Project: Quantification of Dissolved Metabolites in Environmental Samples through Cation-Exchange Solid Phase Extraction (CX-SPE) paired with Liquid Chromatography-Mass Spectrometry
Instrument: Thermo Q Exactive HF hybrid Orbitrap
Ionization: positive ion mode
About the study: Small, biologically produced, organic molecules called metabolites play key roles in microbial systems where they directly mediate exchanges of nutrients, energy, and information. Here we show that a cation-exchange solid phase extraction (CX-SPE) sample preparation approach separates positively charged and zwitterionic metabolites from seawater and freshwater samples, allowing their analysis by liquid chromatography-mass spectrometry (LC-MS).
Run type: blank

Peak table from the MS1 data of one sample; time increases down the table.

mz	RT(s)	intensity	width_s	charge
245.194	304	1.5e4	19	-
233.112	304	1.5e4	6	-
289.176	304	1.5e4	15	-
224.128	304	1.4e4	8	-
388.211	304	1.3e4	6	-
341.087	304	1.3e4	9	-
70.041	305	2.6e4	24	-
106.066	305	2.3e4	28	-
220.170	305	1.7e4	14	-
147.092	305	1.7e4	21	-
252.138	306	2.0e4	6	-
439.211	306	1.9e4	6	-
174.103	306	1.8e4	7	-
216.067	306	1.8e4	8	-
100.087	306	1.7e4	7	-
204.125	306	1.7e4	11	-
246.243	307	4.5e4	455	-
250.144	307	4.0e4	38	-
310.310	307	1.6e4	10	-
155.087	307	1.4e4	28	-
140.118	307	1.4e4	5	-
140.143	308	3.0e4	52	-
316.321	308	1.5e4	10	-
245.096	310	2.0e4	60	-
370.186	310	1.6e4	7	-
140.959	311	1.7e4	5	-
344.228	312	1.8e4	15	-
180.113	312	1.8e4	44	-
275.277	312	4.1e4	156	-
493.327	312	2.3e4	9	-
100.051	312	2.0e4	72	-
194.129	312	1.9e4	59	-
209.013	312	1.9e4	10	-
421.234	312	1.7e4	12	-
124.112	312	1.7e4	8	-
170.097	312	1.4e4	14	-
721.508	313	6.7e4	453	-
353.207	313	3.7e4	206	-
108.056	313	2.8e4	189	-
145.986	313	1.9e4	48	-
135.044	313	1.7e4	31	-
181.109	313	1.7e4	8	-
182.118	313	1.7e4	16	-
88.022	313	1.6e4	17	-
370.233	313	1.5e4	6	-
430.020	313	1.3e4	6	-
126.078	314	3.5e4	20	-
313.143	314	3.2e4	116	-
126.086	314	2.9e4	247	-
717.127	314	2.5e4	87	-
140.986	314	2.1e4	118	-
355.102	314	1.9e4	24	-
140.107	314	1.9e4	15	-
410.183	314	1.8e4	22	-
164.118	314	1.7e4	21	-
220.170	314	1.7e4	8	-
163.123	314	1.7e4	30	-
403.234	314	1.6e4	5	-
170.027	314	1.6e4	17	-
105.034	314	1.6e4	22	-
319.055	314	1.6e4	28	-
536.165	314	1.5e4	14	-
335.158	314	1.4e4	5	-
101.108	315	1.9e4	41	-
258.243	315	1.8e4	7	-
283.165	315	1.6e4	8	-
216.067	316	2.2e4	7	-
383.134	316	2.2e4	10	-
445.667	316	2.0e4	13	-
252.137	316	1.9e4	10	-
421.048	316	1.8e4	14	-
126.077	317	3.7e4	7	-
198.185	317	2.8e4	282	-
256.264	317	2.3e4	46	-
177.113	317	2.0e4	53	-
371.229	317	1.7e4	29	-
140.071	317	1.3e4	11	-
108.081	318	1.9e4	36	-
143.118	318	1.7e4	13	-
225.123	318	1.5e4	7	-
131.082	318	1.5e4	14	-
249.124	319	2.1e4	20	-
304.176	319	1.9e4	29	-
212.258	319	1.8e4	6	-
105.070	319	1.8e4	12	-
140.959	319	1.7e4	5	-
315.158	319	1.7e4	9	-
115.050	319	1.5e4	5	-
241.003	320	1.9e4	11	-
212.901	321	1.5e4	7	-
380.174	322	5.1e4	187	-
366.211	322	3.0e4	151	-
434.039	322	2.0e4	14	-
217.107	322	1.8e4	31	-
185.129	322	1.8e4	6	-
288.144	322	1.6e4	20	-
411.260	323	2.8e4	37	-
251.985	323	2.3e4	53	-
164.107	323	2.2e4	91	-
246.134	323	2.1e4	11	-
